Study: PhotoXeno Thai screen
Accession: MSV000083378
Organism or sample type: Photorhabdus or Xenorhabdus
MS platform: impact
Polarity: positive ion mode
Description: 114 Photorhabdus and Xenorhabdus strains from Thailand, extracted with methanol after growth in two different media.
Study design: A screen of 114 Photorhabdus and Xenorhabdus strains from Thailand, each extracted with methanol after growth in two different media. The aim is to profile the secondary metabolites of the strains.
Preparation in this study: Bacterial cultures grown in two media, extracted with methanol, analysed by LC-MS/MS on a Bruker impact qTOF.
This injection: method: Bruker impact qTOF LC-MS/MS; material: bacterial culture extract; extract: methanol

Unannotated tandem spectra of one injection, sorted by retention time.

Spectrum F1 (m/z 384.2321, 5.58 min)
major [over 25%]: 134.0264; 136.0412; 378.7283 | minor [up to 25%]: 100.1103; 114.0900; 133.0850; 142.0868; 173.0410; 285.6896; 379.2363

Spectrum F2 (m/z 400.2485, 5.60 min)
major [over 25%]: 400.2509 | minor [up to 25%]: 109.0751; 159.0916; 188.0706; 196.1079; 205.0968; 213.1353; 251.1694; 307.2108; 307.7122

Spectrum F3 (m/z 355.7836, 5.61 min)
major [over 25%]: 100.1107; 128.1062 | minor [up to 25%]: 114.0908; 142.0854; 156.1013; 199.1808; 227.1767; 244.2130; 354.2748; 355.7863

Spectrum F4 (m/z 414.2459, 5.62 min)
major [over 25%]: 133.0849; 392.2534; 392.7551; 414.2490 | minor [up to 25%]: 134.0263; 166.0901; 188.0712; 299.2124; 321.2079; 393.2556

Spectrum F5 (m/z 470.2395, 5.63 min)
major [over 25%]: 470.2413 | minor [up to 25%]: 133.0855; 215.1055; 232.1328; 250.1432; 390.1531; 449.1918; 450.1955; 467.2321; 468.2341

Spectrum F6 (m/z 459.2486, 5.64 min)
major [over 25%]: 133.0854; 189.1344; 379.2444; 443.2769; 459.2429 | minor [up to 25%]: 144.0763; 177.1123; 264.1582; 421.2559; 457.2170

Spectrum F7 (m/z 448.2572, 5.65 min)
major [over 25%]: 104.0516; 133.0853; 144.0766; 166.0901; 177.1122; 188.1034; 210.1160; 302.1494 | minor [up to 25%]: 297.1258; 439.2501

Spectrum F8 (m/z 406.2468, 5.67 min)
major [over 25%]: 215.1067; 232.1338; 250.1435; 373.1771; 391.1858 | minor [up to 25%]: 159.0763; 233.1178; 314.2188; 374.1617; 390.2011

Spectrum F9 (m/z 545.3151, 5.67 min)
major [over 25%]: 133.0865; 187.1438; 213.1600; 215.1391; 326.2449; 379.2419; 439.7675; 496.3190; 541.9744 | minor [up to 25%]: 147.1124

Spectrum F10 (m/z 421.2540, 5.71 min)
major [over 25%]: 232.1331; 250.1437; 407.1811 | minor [up to 25%]: 159.0442; 215.1065; 233.1174; 251.1471; 274.0710; 390.1547; 408.1664

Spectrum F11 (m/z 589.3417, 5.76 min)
major [over 25%]: 133.0847; 177.1132; 201.1027; 262.0775; 587.0574 | minor [up to 25%]: 111.0446; 173.0704; 174.0782; 199.0941; 261.0701

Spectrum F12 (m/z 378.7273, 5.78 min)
major [over 25%]: 285.6897; 378.7293 | minor [up to 25%]: 159.0912; 188.0703; 205.0967; 220.1422; 229.1476; 256.1652; 286.1922; 300.2019

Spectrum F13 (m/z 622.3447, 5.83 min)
major [over 25%]: 133.0851 | minor [up to 25%]: 157.0652; 177.1141; 188.1009; 261.1306; 305.1576; 393.2107; 425.1902; 437.2381; 481.2609

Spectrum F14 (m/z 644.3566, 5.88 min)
major [over 25%]: 133.0850; 177.1111; 644.3577 | minor [up to 25%]: 349.1817; 393.2090; 425.1931; 430.2526; 437.2378; 481.2600; 525.2864

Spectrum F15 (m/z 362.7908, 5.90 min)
major [over 25%]: 100.1107 | minor [up to 25%]: 101.1136; 114.0899; 128.1061; 142.0853; 156.1014; 244.2125; 354.2740; 357.2974; 362.7951

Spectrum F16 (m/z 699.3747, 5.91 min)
major [over 25%]: 133.0852; 699.3767 | minor [up to 25%]: 131.0696; 134.0886; 177.1122; 221.1395; 283.1747; 688.3864; 696.3687; 696.8789

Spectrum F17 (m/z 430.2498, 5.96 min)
major [over 25%]: 430.2525 | minor [up to 25%]: 188.0707; 205.0958; 233.1368; 250.1440; 251.1471; 337.2129; 337.7146; 426.1963; 427.1983

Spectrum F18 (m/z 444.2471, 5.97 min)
major [over 25%]: 185.1645; 213.1601; 326.2437; 327.2458; 398.2531; 398.7545; 422.2553 | minor [up to 25%]: 142.0863; 422.7561; 442.3498

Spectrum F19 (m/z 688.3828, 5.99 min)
major [over 25%]: 133.0853; 177.1121; 688.3863 | minor [up to 25%]: 261.1323; 305.1579; 349.1849; 393.2089; 437.2364; 481.2619; 525.2886

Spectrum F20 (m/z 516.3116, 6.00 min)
major [over 25%]: 102.0664; 124.0797; 133.0851; 155.0995; 177.1119; 302.1965 | minor [up to 25%]: 126.0546; 144.0655; 221.1385; 284.1854

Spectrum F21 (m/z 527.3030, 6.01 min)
major [over 25%]: 133.0854; 144.0759; 177.1141; 188.1027; 232.1304 | minor [up to 25%]: 166.0890; 261.1302; 379.2442; 508.5921; 525.2870

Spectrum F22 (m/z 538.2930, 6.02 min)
major [over 25%]: 102.0663; 133.0851; 155.0985; 177.1118 | minor [up to 25%]: 124.0795; 146.0930; 199.1256; 221.1388; 243.1512; 538.2960

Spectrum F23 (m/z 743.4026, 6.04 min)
major [over 25%]: 133.0851; 743.4025 | minor [up to 25%]: 131.0694; 155.0689; 177.1124; 732.4131; 732.9150; 740.3945; 740.9229; 741.4240

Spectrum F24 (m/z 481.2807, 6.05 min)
major [over 25%]: 133.0851; 177.1122 | minor [up to 25%]: 131.0694; 175.0965; 221.1386; 239.1491; 283.1754; 327.2015; 371.2272; 481.2825

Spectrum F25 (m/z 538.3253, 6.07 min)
major [over 25%]: 133.0854; 177.1111 | minor [up to 25%]: 124.0797; 155.0986; 221.1378; 250.1445; 349.1837; 374.1595; 481.2594; 525.1899

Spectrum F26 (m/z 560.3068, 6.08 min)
major [over 25%]: 133.0853; 177.1123; 221.1380 | minor [up to 25%]: 102.0662; 124.0794; 146.0932; 155.0984; 199.1253; 421.2745; 560.3091

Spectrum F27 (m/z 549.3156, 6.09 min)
major [over 25%]: 547.2928; 547.6268 | minor [up to 25%]: 133.0854; 144.0752; 177.1124; 406.2670; 545.2852; 545.6221; 545.9595; 546.2906

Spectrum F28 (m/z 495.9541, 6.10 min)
major [over 25%]: 133.0852; 177.1121 | minor [up to 25%]: 131.0696; 195.1229; 221.1381; 239.1493; 283.1761; 491.8383; 492.3390; 495.9590

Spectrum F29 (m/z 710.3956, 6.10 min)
major [over 25%]: 133.0855; 404.2533; 404.7542; 425.1917 | minor [up to 25%]: 177.1130; 250.1448; 335.7466; 426.1922; 707.3768; 710.4003

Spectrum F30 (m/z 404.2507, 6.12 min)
major [over 25%]: 404.2532 | minor [up to 25%]: 100.1107; 142.0857; 159.0914; 188.0703; 255.1735; 311.2135; 311.7159; 313.2293; 395.7411

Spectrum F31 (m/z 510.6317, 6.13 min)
major [over 25%]: 133.0852; 177.1120 | minor [up to 25%]: 113.0589; 131.0697; 175.0957; 221.1382; 239.1492; 283.1761; 327.2014; 371.2259

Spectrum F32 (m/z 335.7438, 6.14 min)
major [over 25%]: 129.1016; 130.0856; 147.1121; 171.1491; 185.1647; 199.1440; 213.1594; 260.1969 | minor [up to 25%]: 172.1521; 261.1994

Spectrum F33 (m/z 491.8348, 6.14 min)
major [over 25%]: 185.1283; 491.8377 | minor [up to 25%]: 133.0852; 213.1596; 256.2020; 275.1710; 284.1963; 383.2641; 388.2558; 487.3248

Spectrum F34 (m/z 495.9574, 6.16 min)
major [over 25%]: 131.0483; 133.0850; 350.0237; 368.0341; 491.8377; 492.3381; 492.8394 | minor [up to 25%]: 177.1123; 185.1290; 493.3404

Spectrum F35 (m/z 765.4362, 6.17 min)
major [over 25%]: 133.0852; 177.1120 | minor [up to 25%]: 131.0701; 134.0881; 175.0960; 221.1381; 239.1495; 265.1659; 327.2024; 375.2024

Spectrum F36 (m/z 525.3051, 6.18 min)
major [over 25%]: 133.0851; 177.1122 | minor [up to 25%]: 113.0585; 175.0966; 221.1385; 239.1489; 283.1744; 327.2006; 371.2275; 525.3103

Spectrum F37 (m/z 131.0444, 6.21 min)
major [over 25%]: 103.0530; 105.0438 | minor [up to 25%]: 95.0476; 102.0454; 104.0564

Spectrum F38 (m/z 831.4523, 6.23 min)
major [over 25%]: 831.4530 | minor [up to 25%]: 131.0703; 133.0851; 175.0970; 177.1122; 221.1394; 437.2353; 820.4631; 828.9729; 829.4753

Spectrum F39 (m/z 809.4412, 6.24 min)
major [over 25%]: 133.0852; 177.1123; 809.4411 | minor [up to 25%]: 113.0587; 131.0683; 134.0888; 155.0694; 175.0956; 221.1378; 283.1742

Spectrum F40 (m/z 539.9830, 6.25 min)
major [over 25%]: 133.0852; 177.1120 | minor [up to 25%]: 131.0482; 134.0889; 195.1244; 221.1383; 283.1738; 327.2003; 459.2801; 539.9863

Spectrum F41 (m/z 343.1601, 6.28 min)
major [over 25%]: 117.0687; 121.0385; 128.0678; 139.0498; 143.0844; 187.0064; 205.0170; 343.1610 | minor [up to 25%]: 131.0489; 225.0903

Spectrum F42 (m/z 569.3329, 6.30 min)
major [over 25%]: 133.0853; 177.1122 | minor [up to 25%]: 113.0587; 131.0698; 134.0888; 221.1383; 239.1495; 283.1760; 327.2010; 569.3369

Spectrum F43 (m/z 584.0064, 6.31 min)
major [over 25%]: 133.0853; 177.1124 | minor [up to 25%]: 113.0583; 131.0691; 155.0982; 221.1383; 283.1756; 327.2010; 371.2280; 584.0108

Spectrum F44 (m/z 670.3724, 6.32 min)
major [over 25%]: 124.0799; 133.0851; 155.0986; 177.1120; 670.3732 | minor [up to 25%]: 102.0661; 199.1255; 221.1387; 243.1511; 265.1649

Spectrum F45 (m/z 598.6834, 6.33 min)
major [over 25%]: 133.0851; 177.1121 | minor [up to 25%]: 131.0691; 134.0889; 175.0970; 221.1380; 327.2017; 371.2286; 519.1975; 598.6783

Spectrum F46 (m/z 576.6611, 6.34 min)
major [over 25%]: 133.0851; 177.1118 | minor [up to 25%]: 131.0698; 178.1172; 221.1392; 239.1492; 283.1761; 327.2003; 371.2279; 481.2624

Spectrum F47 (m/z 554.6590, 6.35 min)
major [over 25%]: 133.0851; 177.1117; 552.2199 | minor [up to 25%]: 134.0883; 250.1430; 379.2482; 407.1816; 425.1910; 534.2141; 538.2239

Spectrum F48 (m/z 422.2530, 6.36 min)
major [over 25%]: 149.0221; 215.1063; 232.1335; 250.1445; 407.1813 | minor [up to 25%]: 233.1172; 233.1387; 330.2220; 390.1544; 408.1668

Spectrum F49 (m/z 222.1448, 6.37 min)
major [over 25%]: 120.0440; 130.0381; 130.0636; 137.0453; 176.0160; 178.0327; 191.0875 | minor [up to 25%]: 115.0542; 132.0426; 204.0097

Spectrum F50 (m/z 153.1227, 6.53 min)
major [over 25%]: 103.0531; 105.0684 | minor [up to 25%]: 95.0476; 104.0566; 105.0432; 106.0719; 115.0531; 116.0567; 131.0476; 133.0627

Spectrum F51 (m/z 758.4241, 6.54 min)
major [over 25%]: 102.0662; 124.0808; 131.0698; 133.0851; 155.0981; 177.1114; 199.1252; 221.1387; 449.1923; 758.4279

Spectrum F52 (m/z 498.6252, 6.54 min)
major [over 25%]: 102.0657; 124.0808; 133.0856; 155.0980; 177.1120; 379.2469; 379.7458; 449.1918; 450.1974; 457.1571

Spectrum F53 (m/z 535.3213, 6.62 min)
major [over 25%]: 102.0666; 124.0799; 133.0852; 146.0931; 155.0980; 177.1123; 199.1252; 221.1381 | minor [up to 25%]: 243.1509; 265.1658

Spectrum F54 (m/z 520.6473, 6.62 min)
major [over 25%]: 124.0793; 133.0848; 146.0924; 155.0974; 177.1120; 199.1255; 221.1390; 479.1819 | minor [up to 25%]: 166.0886; 502.1020

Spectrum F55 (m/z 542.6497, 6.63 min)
major [over 25%]: 102.0663; 124.0792; 133.0850; 144.0763; 146.0932; 155.0988; 166.0905; 177.1124; 188.1036; 221.1371

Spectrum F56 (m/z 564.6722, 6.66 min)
major [over 25%]: 102.0662; 124.0795; 133.0851; 155.0983; 177.1122; 199.1251; 221.1382 | minor [up to 25%]: 146.0930; 243.1514; 265.1641

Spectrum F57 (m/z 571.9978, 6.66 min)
major [over 25%]: 133.0852; 144.0763; 155.0984; 166.0901; 177.1118; 188.1030; 221.1384; 232.1287 | minor [up to 25%]: 124.0799; 210.1156

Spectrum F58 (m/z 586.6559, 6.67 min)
major [over 25%]: 133.0851; 144.0762; 166.0901; 177.1125; 188.1031; 221.1391; 586.6590 | minor [up to 25%]: 102.0662; 124.0798; 210.1167

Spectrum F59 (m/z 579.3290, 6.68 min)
major [over 25%]: 102.0661; 124.0796; 133.0851; 155.0984; 177.1122; 199.1252; 221.1385 | minor [up to 25%]: 146.0928; 243.1515; 265.1646

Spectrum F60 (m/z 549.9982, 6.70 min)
major [over 25%]: 133.0852; 177.1124; 199.1251; 390.1548; 408.1661; 499.1685; 507.1974; 516.1985; 534.2094; 535.2088

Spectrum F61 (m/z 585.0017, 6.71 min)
major [over 25%]: 102.0661; 124.0794; 133.0852; 144.0758; 166.0900; 177.1119; 188.1027; 210.1166; 221.1385 | minor [up to 25%]: 155.0981

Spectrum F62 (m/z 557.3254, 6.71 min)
major [over 25%]: 133.0856; 177.1122; 535.2111; 553.2230; 554.2234 | minor [up to 25%]: 102.0667; 146.0930; 155.0980; 166.0911; 215.1073

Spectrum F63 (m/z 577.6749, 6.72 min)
major [over 25%]: 102.0661; 124.0800; 133.0851; 155.0986; 177.1121; 199.1251; 221.1384 | minor [up to 25%]: 146.0928; 243.1515; 265.1642

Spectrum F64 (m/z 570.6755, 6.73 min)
major [over 25%]: 102.0665; 124.0794; 133.0849; 166.0891; 177.1103; 215.1077; 435.2530; 435.7573 | minor [up to 25%]: 155.0978; 349.7196

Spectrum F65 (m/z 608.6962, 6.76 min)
major [over 25%]: 133.0853; 155.0985; 177.1124; 221.1379; 304.1755 | minor [up to 25%]: 102.0662; 124.0796; 134.0441; 199.1255; 305.1790

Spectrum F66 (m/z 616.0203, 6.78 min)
major [over 25%]: 124.0806; 133.0853; 144.0767; 166.0898; 177.1124; 188.1033; 199.1246; 210.1160; 221.1381; 616.0132

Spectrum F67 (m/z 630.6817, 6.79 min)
major [over 25%]: 133.0850; 326.1572 | minor [up to 25%]: 144.0760; 166.0899; 177.1121; 188.1031; 210.1161; 221.1378; 327.1602; 630.6846

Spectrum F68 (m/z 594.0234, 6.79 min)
major [over 25%]: 124.0795; 133.0848; 177.1123; 326.1579 | minor [up to 25%]: 102.0662; 146.0920; 155.0978; 199.1259; 221.1390; 327.1619

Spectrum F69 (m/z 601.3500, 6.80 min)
major [over 25%]: 124.0790; 133.0854; 155.0977; 166.0898; 177.1122; 188.1022; 221.1390; 304.1758 | minor [up to 25%]: 146.0927; 499.5205

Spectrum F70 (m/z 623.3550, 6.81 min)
major [over 25%]: 124.0797; 133.0851; 146.0937; 155.0985; 177.1119; 199.1250; 221.1383 | minor [up to 25%]: 102.0664; 243.1508; 265.1646

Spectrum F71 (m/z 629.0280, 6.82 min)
major [over 25%]: 133.0851; 144.0760; 155.0988; 166.0901; 177.1123; 188.1032; 326.1580 | minor [up to 25%]: 124.0798; 221.1376; 265.1631

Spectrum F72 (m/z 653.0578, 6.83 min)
major [over 25%]: 124.0796; 133.0852; 146.0930; 155.0985; 177.1122; 199.1254; 221.1382 | minor [up to 25%]: 102.0662; 243.1515; 265.1640

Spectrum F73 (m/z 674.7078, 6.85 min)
major [over 25%]: 133.0851; 144.0762; 166.0894; 177.1122; 188.1035; 674.7111 | minor [up to 25%]: 155.0983; 210.1163; 221.1388; 232.1283

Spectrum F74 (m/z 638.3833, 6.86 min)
major [over 25%]: 124.0796; 133.0851; 146.0928; 155.0991; 177.1123; 199.1250; 221.1385 | minor [up to 25%]: 102.0663; 243.1505; 265.1647

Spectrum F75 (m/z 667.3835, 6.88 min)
major [over 25%]: 124.0799; 133.0852; 155.0988; 177.1123; 199.1247; 221.1377; 243.1519 | minor [up to 25%]: 102.0658; 146.0937; 265.1655

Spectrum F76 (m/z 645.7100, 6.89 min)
major [over 25%]: 102.0662; 133.0857; 177.1125; 188.1016; 322.1289; 449.1953 | minor [up to 25%]: 124.0804; 175.0943; 199.1246; 221.1356

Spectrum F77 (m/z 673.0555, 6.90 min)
major [over 25%]: 133.0853; 166.0898; 177.1123; 188.1029; 221.1380 | minor [up to 25%]: 102.0667; 124.0795; 144.0757; 155.0993; 210.1163

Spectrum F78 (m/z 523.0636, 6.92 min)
major [over 25%]: 102.0660; 124.0798; 133.0852; 146.0930; 155.0987; 177.1123; 199.1254; 221.1385 | minor [up to 25%]: 168.1066; 265.1649

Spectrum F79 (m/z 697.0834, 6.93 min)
major [over 25%]: 102.0660; 124.0797; 133.0853; 155.0983; 177.1123; 199.1254; 221.1385 | minor [up to 25%]: 146.0928; 243.1517; 265.1649

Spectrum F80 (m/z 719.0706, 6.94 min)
major [over 25%]: 133.0851; 144.0760; 166.0898; 177.1123; 188.1030; 210.1163; 221.1378; 719.0715 | minor [up to 25%]: 155.0986; 717.4185

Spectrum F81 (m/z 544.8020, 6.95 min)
major [over 25%]: 102.0662; 124.0796; 133.0851; 146.0930; 155.0985; 177.1123; 221.1383 | minor [up to 25%]: 166.0903; 168.1072; 199.1251

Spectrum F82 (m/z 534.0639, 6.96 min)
major [over 25%]: 102.0663; 124.0798; 133.0851; 146.0931; 155.0985; 177.1123; 199.1254; 221.1385 | minor [up to 25%]: 168.1067; 243.1518

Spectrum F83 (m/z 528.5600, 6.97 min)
major [over 25%]: 102.0661; 124.0799; 133.0853; 146.0936; 155.0981; 177.1124; 199.1256; 221.1389 | minor [up to 25%]: 144.0763; 166.0901

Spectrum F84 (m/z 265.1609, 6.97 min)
major [over 25%]: 115.0527; 147.0433; 207.0803; 224.0829; 225.0904 | minor [up to 25%]: 178.0779; 179.0840; 197.0965; 210.0678; 226.0942

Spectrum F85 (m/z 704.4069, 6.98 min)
major [over 25%]: 102.0651; 124.0790; 133.0850; 146.0934; 177.1125; 704.4019 | minor [up to 25%]: 188.1047; 190.1229; 199.1229; 339.1860

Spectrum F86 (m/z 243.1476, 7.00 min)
major [over 25%]: 105.0691; 120.0808; 154.0736; 165.0685; 240.1017; 241.1037 | minor [up to 25%]: 95.0826; 152.0614; 166.0767; 225.0784

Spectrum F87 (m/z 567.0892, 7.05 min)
major [over 25%]: 102.0662; 124.0798; 133.0853; 146.0931; 155.0984; 177.1122; 199.1252; 221.1386 | minor [up to 25%]: 168.1071; 243.1516

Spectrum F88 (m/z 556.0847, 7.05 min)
major [over 25%]: 102.0660; 124.0795; 133.0853; 146.0931; 155.0985; 177.1120; 199.1248; 221.1379 | minor [up to 25%]: 168.1074; 243.1511

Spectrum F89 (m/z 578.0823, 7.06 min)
major [over 25%]: 102.0663; 124.0798; 133.0852; 146.0931; 155.0984; 177.1124; 199.1255; 221.1382 | minor [up to 25%]: 243.1519; 265.1652

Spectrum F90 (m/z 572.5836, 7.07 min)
major [over 25%]: 102.0665; 124.0792; 133.0852; 146.0932; 155.0982; 177.1125; 221.1378 | minor [up to 25%]: 168.1068; 188.1023; 199.1257

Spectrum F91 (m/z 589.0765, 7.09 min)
major [over 25%]: 102.0662; 124.0796; 133.0851; 146.0930; 155.0987; 177.1121; 199.1253; 221.1382 | minor [up to 25%]: 243.1510; 265.1648

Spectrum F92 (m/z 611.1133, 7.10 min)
major [over 25%]: 102.0661; 124.0797; 133.0852; 146.0931; 155.0985; 177.1121; 199.1252; 221.1384 | minor [up to 25%]: 243.1512; 265.1645

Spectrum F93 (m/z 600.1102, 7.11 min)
major [over 25%]: 102.0661; 124.0796; 133.0852; 146.0929; 155.0985; 177.1120; 199.1249; 221.1379 | minor [up to 25%]: 168.1068; 243.1510

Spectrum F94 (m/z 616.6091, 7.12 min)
major [over 25%]: 102.0663; 124.0796; 133.0851; 146.0930; 155.0988; 166.0901; 177.1119; 188.1031; 199.1253; 221.1383

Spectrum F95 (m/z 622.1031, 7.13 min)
major [over 25%]: 102.0662; 124.0797; 133.0851; 146.0931; 155.0984; 177.1120; 199.1254; 221.1382 | minor [up to 25%]: 168.1069; 243.1514

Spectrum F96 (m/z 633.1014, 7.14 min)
major [over 25%]: 102.0663; 124.0796; 133.0851; 146.0930; 155.0986; 177.1122; 199.1252; 221.1382 | minor [up to 25%]: 166.0897; 243.1516

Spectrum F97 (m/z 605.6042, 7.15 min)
major [over 25%]: 102.0664; 124.0800; 133.0849; 146.0932; 155.0982; 177.1120; 221.1384 | minor [up to 25%]: 166.0900; 188.1032; 199.1262

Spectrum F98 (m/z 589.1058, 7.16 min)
major [over 25%]: 102.0664; 124.0796; 133.0854; 146.0930; 155.0981; 177.1125; 221.1386 | minor [up to 25%]: 166.0916; 188.1035; 199.1245

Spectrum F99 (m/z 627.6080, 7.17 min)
major [over 25%]: 102.0660; 124.0798; 133.0853; 146.0928; 155.0981; 177.1127; 221.1378 | minor [up to 25%]: 166.0898; 199.1247; 243.1507

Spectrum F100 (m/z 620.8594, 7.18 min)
major [over 25%]: 102.0662; 124.0796; 133.0850; 146.0928; 155.0980; 177.1121; 199.1260; 221.1383 | minor [up to 25%]: 168.1077; 243.1520

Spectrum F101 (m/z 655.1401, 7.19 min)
major [over 25%]: 102.0662; 124.0796; 133.0852; 146.0931; 155.0984; 177.1122; 199.1254; 221.1382 | minor [up to 25%]: 168.1072; 243.1516

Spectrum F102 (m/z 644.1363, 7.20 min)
major [over 25%]: 102.0661; 124.0797; 133.0852; 146.0934; 155.0982; 177.1123; 199.1247; 221.1380 | minor [up to 25%]: 243.1517; 265.1651

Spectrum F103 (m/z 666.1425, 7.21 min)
major [over 25%]: 102.0660; 124.0797; 133.0851; 146.0929; 155.0984; 177.1122; 199.1250; 221.1383 | minor [up to 25%]: 168.1069; 243.1516

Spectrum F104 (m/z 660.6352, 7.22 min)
major [over 25%]: 102.0663; 124.0795; 133.0852; 146.0932; 155.0981; 177.1122; 199.1251; 221.1385 | minor [up to 25%]: 166.0899; 188.1032

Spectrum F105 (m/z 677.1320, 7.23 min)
major [over 25%]: 102.0662; 124.0796; 133.0851; 146.0930; 155.0984; 177.1121; 199.1253; 221.1381 | minor [up to 25%]: 243.1514; 265.1646

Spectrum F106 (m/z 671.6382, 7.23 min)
major [over 25%]: 102.0660; 124.0796; 133.0854; 146.0928; 155.0985; 177.1120; 221.1378 | minor [up to 25%]: 144.0764; 188.1031; 199.1254

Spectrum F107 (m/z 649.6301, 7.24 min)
major [over 25%]: 102.0660; 124.0797; 133.0852; 146.0933; 155.0991; 177.1125; 221.1375; 339.0467 | minor [up to 25%]: 188.1026; 199.1255

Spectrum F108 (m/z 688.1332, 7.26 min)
major [over 25%]: 102.0666; 124.0795; 133.0851; 146.0930; 155.0987; 177.1121; 199.1251; 221.1383 | minor [up to 25%]: 243.1518; 265.1648

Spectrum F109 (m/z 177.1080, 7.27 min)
major [over 25%]: 128.0612 | minor [up to 25%]: 102.0449; 115.0531; 127.0536; 129.0677; 130.0718; 155.0594; 157.0643

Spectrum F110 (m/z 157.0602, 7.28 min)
major [over 25%]: 128.0609 | minor [up to 25%]: 102.0449; 115.0532; 126.0449; 127.0533; 129.0670; 155.0599; 157.0641

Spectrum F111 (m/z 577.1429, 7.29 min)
major [over 25%]: 102.0662; 124.0797; 133.0852; 146.0930; 155.0984; 177.1121; 221.1383 | minor [up to 25%]: 168.1067; 199.1250; 265.1646

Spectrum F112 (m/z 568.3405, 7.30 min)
major [over 25%]: 102.0662; 124.0799; 133.0851; 146.0930; 155.0987; 177.1123; 221.1384 | minor [up to 25%]: 168.1069; 199.1253; 265.1646

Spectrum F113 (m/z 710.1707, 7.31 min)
major [over 25%]: 124.0798; 133.0853; 146.0931; 155.0984; 177.1121; 199.1256; 221.1384; 243.1511 | minor [up to 25%]: 102.0662; 265.1652

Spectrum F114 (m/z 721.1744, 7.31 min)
major [over 25%]: 102.0664; 124.0800; 133.0852; 146.0931; 155.0981; 177.1122; 221.1389 | minor [up to 25%]: 199.1249; 243.1502; 265.1654

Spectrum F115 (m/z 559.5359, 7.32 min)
major [over 25%]: 102.0659; 124.0799; 133.0853; 146.0935; 155.0981; 177.1120; 199.1251; 221.1380 | minor [up to 25%]: 144.0763; 166.0896

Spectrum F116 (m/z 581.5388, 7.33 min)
major [over 25%]: 102.0662; 124.0796; 133.0852; 146.0932; 155.0985; 177.1118; 221.1383 | minor [up to 25%]: 168.1070; 199.1250; 265.1645

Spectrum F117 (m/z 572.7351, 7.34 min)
major [over 25%]: 102.0661; 124.0798; 133.0852; 146.0930; 155.0984; 177.1120; 199.1249; 221.1388 | minor [up to 25%]: 168.1066; 265.1646

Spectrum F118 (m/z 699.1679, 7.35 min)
major [over 25%]: 102.0660; 117.0895; 124.0795; 133.0855; 146.0931; 177.1129; 221.1386 | minor [up to 25%]: 155.0996; 157.0645; 166.0895
